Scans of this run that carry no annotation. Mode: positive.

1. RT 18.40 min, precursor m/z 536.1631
mz,intensity
281.0509,100
299.0613,66
415.0365,55
149.0447,46
344.9761,16
341.0174,15
147.0655,15
221.0842,15
326.9655,13
359.0283,11
223.0635,10
167.0553,6
503.1073,4
239.0948,4
225.0426,3
355.0692,3

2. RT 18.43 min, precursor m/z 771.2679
mz,intensity
183.9789,100
711.2996,19
712.4109,11
185.0617,4
647.4427,4
646.4404,2

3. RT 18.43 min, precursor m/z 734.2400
mz,intensity
685.1400,100
183.9874,71
684.3472,15
185.0080,14
239.0182,7
236.9992,5
238.0692,4
683.1732,2

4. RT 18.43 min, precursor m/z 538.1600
mz,intensity
283.0479,100
281.0507,91
149.0446,82
417.0341,80
301.0586,74
299.0609,54
282.0512,43
147.0654,27
300.0617,27
346.9736,23
151.0413,23
343.0146,22
328.9630,19
221.0841,18
416.0365,15
361.0256,14
223.0654,14
415.0360,14
150.0433,12
341.0169,10
344.9754,10
326.9636,9
167.0552,8
225.0594,8
345.9757,7
359.0274,6
342.0170,6
222.0847,5
327.9654,5
224.0636,4
239.0943,4
505.1073,4
360.0292,3
357.0687,3
169.0522,3
148.0640,3

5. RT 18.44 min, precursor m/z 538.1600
mz,intensity
521.0869,100
505.0839,44
283.0756,11
281.0678,9
519.9485,7
282.0626,5
503.9846,3
301.0459,3
299.0695,2

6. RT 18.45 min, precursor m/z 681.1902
mz,intensity
237.0790,100
163.0602,26
281.0506,11
149.0446,10
221.0842,8
299.0609,7
355.0689,6
311.0974,5
225.0422,5
181.0706,5
341.0166,3
239.0946,2
147.0653,2

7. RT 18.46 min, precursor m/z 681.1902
mz,intensity
236.9826,100
311.0961,11
163.0421,11
385.0053,11
459.0057,10
206.9563,5
354.9993,3
223.0403,3
428.9902,3
503.0376,2

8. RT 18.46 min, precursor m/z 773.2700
mz,intensity
184.0729,100
185.0767,23
186.0778,11
133.0060,4
761.9271,4
321.3935,4
385.4627,4
220.8750,4
105.0370,3
173.7861,3
135.9744,3
267.2008,3

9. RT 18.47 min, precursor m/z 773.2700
mz,intensity
184.0171,100
713.4204,49
185.2193,40
388.3666,15
186.0050,14
714.4542,13
755.6577,12
653.0346,11
385.3406,9
389.4298,8
754.7466,8
724.1987,7
715.3957,7
556.0284,7
368.3493,6
756.6052,6
416.4235,5
465.2767,4
541.1774,3
484.2706,3
646.5096,3
447.2750,3
735.8509,2
667.8201,2

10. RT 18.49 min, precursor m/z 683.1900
mz,intensity
237.0334,100
239.0643,43
238.0789,36
163.0641,16
387.1616,9
311.1975,9
207.0972,7
461.1169,7
313.1282,6
385.1730,6
459.1898,5
223.1663,5
209.0657,4
460.2320,4
312.0739,3
164.0067,3
429.1658,3
380.4331,2

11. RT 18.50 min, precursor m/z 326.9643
mz,intensity
326.9649,100
311.9405,1

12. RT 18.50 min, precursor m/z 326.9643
mz,intensity
289.0807,100
132.9495,87
254.2679,69
216.0837,66
175.0430,54
308.2763,47
309.2466,45
267.1885,38
266.1645,37
284.9349,31
265.1916,25
317.3499,16
177.0728,14
185.0911,14

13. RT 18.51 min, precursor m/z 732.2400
mz,intensity
184.0731,100
237.0792,63
239.0756,20
238.0796,17
311.0977,3
163.0603,3

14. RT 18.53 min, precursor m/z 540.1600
mz,intensity
283.0478,100
419.0325,77
301.0586,74
149.0447,56
285.0456,41
151.0414,39
284.0483,31
281.0505,29
303.0564,29
282.0509,28
417.0338,26
302.0585,24
418.0338,23
300.0617,21
147.0652,18
299.0616,18
343.0152,15
150.0435,14
345.0109,14
346.9740,13
348.9707,13
149.0618,12
328.9628,11
361.0258,11
223.0795,11
330.9607,10
221.0840,9
225.0602,9
363.0255,9
167.0548,8
344.0152,7
329.9632,6
347.9738,6
507.1020,6
222.0857,6
241.0909,6

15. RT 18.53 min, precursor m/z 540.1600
mz,intensity
523.0100,100
507.0281,41
282.9991,10
284.9929,5
505.9778,4
282.0215,4
284.0782,3
301.0058,3
281.0128,2

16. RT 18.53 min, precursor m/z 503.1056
mz,intensity
149.0446,100
281.0508,89
299.0612,62
415.0363,54
344.9759,38
147.0654,32
326.9652,29
221.0841,26
341.0172,23
359.0280,15
167.0552,10
239.0947,8
280.2634,2
264.2681,2

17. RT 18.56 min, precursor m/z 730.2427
mz,intensity
681.1527,100
237.0735,14
184.0544,11
680.1719,6
311.0967,2

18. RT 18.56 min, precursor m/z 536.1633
mz,intensity
281.0508,100
299.0612,66
415.0365,52
149.0447,49
147.0654,16
341.0172,16
344.9760,16
221.0841,14
326.9657,13
223.0634,12
359.0285,11
167.0553,6
239.0947,4
503.1065,3
355.0700,3
225.0428,3

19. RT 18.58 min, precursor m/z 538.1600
mz,intensity
283.0479,100
417.0342,87
149.0446,78
281.0508,76
301.0586,58
299.0608,53
282.0513,37
300.0617,26
147.0654,22
151.0412,21
343.0155,17
221.0840,16
346.9728,15
416.0371,14
328.9627,14
361.0251,14
415.0357,10
167.0553,10
223.0674,10
150.0435,8
341.0175,8
505.1023,7
359.0279,7
326.9660,5
344.9742,5
225.0543,5
342.0195,5
222.0842,5
327.9656,4
224.0631,4
239.0951,3
357.0691,3
148.0650,3
356.0724,3
466.2150,2

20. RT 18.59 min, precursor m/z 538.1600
mz,intensity
521.0162,100
504.9894,45
282.9771,11
281.0020,9
282.0023,5
520.0030,5
298.8944,3
300.9580,3

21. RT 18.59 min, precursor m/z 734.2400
mz,intensity
184.0729,100
185.0766,17
237.0790,13
239.0752,10
238.0791,6
186.0773,2

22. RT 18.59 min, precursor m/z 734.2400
mz,intensity
685.0213,100
183.9706,60
184.9792,11
236.9788,5
239.0351,4
683.4316,3
685.6755,2
238.0027,2

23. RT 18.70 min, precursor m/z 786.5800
mz,intensity
184.0730,100
185.0766,39
186.0773,37
187.0809,8
124.9995,5

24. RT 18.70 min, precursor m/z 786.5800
mz,intensity
183.9872,100
184.9619,42
185.9671,40
645.4876,10
743.4833,9
186.9946,8

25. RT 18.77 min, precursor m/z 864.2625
mz,intensity
355.0692,100
237.0784,71
341.0168,34
281.0494,28
359.0280,26
285.0092,26
299.0618,20
266.9983,14
223.0642,12
149.0438,9
429.0877,8
225.0419,7
184.0732,6
706.2762,5
298.7516,5
187.9029,5
232.9859,5
259.8279,5

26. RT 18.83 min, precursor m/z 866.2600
mz,intensity
817.3064,100
355.1075,75
357.1292,58
831.2728,49
816.6517,42
356.0956,35
505.2085,34
431.1482,28
503.2501,19
579.2626,15
430.2033,14
281.0802,14
447.1492,12
577.1507,11
371.1878,11
578.3573,11
504.2004,10
445.2062,10
282.2506,9
446.1407,9
830.5197,9
808.5109,9
429.0667,9
815.3130,8
373.1646,8
595.2084,7
283.0281,6
359.0629,6
521.2867,6
372.3991,5
223.2084,5
267.1661,5
341.9924,5
801.1030,5
299.0248,5
843.0605,4

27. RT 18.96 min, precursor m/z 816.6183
mz,intensity
758.5865,100
631.6677,44
757.8754,13
675.5798,12
184.0809,10
799.7388,8
688.1993,3
664.0261,2

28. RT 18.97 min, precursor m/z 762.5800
mz,intensity
184.0729,100
186.0774,47
185.0765,43
187.0808,10
124.9995,4

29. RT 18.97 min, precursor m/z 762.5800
mz,intensity
184.0166,100
186.0258,60
185.0245,55
187.0285,13
188.0513,3
500.3923,3

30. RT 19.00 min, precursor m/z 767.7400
mz,intensity
183.9789,100
707.7906,15
184.9986,11
375.1984,7
711.5423,6
750.2041,6
758.3338,5
575.8334,3
584.5533,3
662.1946,3
450.1370,2

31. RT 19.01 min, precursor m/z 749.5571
mz,intensity
390.2042,100
391.3320,84
731.5128,33
359.3447,31
184.0921,30
360.2176,19
389.3184,15
388.2649,12
621.0367,12
609.4265,5
608.4630,5
185.1225,4
749.5589,4
267.3088,3
463.2819,3
625.6811,3
502.3069,3
478.5563,2

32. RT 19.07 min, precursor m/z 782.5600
mz,intensity
722.5219,100
723.4512,37
184.0651,24
598.5050,19
721.7231,15
599.5069,6
597.5596,3

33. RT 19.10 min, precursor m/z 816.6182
mz,intensity
758.5969,100
675.5658,29
631.5342,27
674.8542,20
757.6813,15
504.3676,10
183.9984,8
502.4309,6
799.5474,6
515.6567,3
780.5928,3
415.2307,3
756.6381,3
527.3161,3
633.7174,3
688.5783,2
503.5173,2
526.5273,2
786.5344,2
663.9611,2
505.3069,2
785.6945,2

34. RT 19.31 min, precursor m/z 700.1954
mz,intensity
237.0791,100
341.0172,65
355.0694,56
429.0879,55
359.0281,46
221.0841,24
149.0446,17
281.0509,12
163.0602,12
225.0425,11
184.0730,10
400.9841,9
299.0615,8
475.0026,8
285.0092,7
311.0978,6
239.0950,6
445.0826,6
147.0653,5
207.0319,5
371.0648,4
266.9982,4
415.0361,3
295.1029,3
181.0713,3
418.9943,2

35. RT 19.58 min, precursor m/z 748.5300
mz,intensity
364.1866,100
385.1945,40
730.4425,15
183.9901,8
623.4354,7
624.4274,6
266.2378,4
607.4592,2

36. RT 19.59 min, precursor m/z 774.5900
mz,intensity
184.0220,100
184.9990,27
715.5269,11
185.9946,7
650.5844,4
714.5193,2
591.3453,2

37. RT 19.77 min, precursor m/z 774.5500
mz,intensity
184.0730,100
385.2730,41
185.0768,18
390.2763,10
292.2995,7
186.0775,5
91.0538,4
131.0855,4
93.0694,4
124.9995,4
119.0854,3
105.0696,3
95.0852,2
107.0852,2
133.1011,2
145.1008,2

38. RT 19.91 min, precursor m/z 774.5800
mz,intensity
184.0258,100
390.2149,57
185.0123,27
385.2251,19
186.0097,10
745.1749,8
756.4750,8
715.5889,5
730.3881,3
464.3362,3
650.5795,3
462.3018,2

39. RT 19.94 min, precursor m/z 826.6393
mz,intensity
767.4083,100
768.4788,94
183.9592,35
794.4182,23
796.6322,17
817.6993,16
766.5037,15
808.4009,13
765.5088,11
809.3421,11
462.2642,10
520.5584,10
525.2714,10
697.2344,10
809.9675,9
465.2328,9
546.8071,9
545.4603,9
627.6624,9
791.4894,8
782.1475,8
586.4050,7
790.5132,7
226.9324,6
656.4039,6
729.4995,5
288.7267,5
551.3186,5
682.6284,5
642.6157,5
581.2181,4
566.3824,4
186.0094,3
681.2983,3
454.1178,3
544.2044,3

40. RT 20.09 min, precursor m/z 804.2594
mz,intensity
755.1048,100
237.0149,27
754.1494,11
533.0857,4
311.0561,3

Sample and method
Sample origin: Homo sapiens
Acquired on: LTQ Velos ETD
Study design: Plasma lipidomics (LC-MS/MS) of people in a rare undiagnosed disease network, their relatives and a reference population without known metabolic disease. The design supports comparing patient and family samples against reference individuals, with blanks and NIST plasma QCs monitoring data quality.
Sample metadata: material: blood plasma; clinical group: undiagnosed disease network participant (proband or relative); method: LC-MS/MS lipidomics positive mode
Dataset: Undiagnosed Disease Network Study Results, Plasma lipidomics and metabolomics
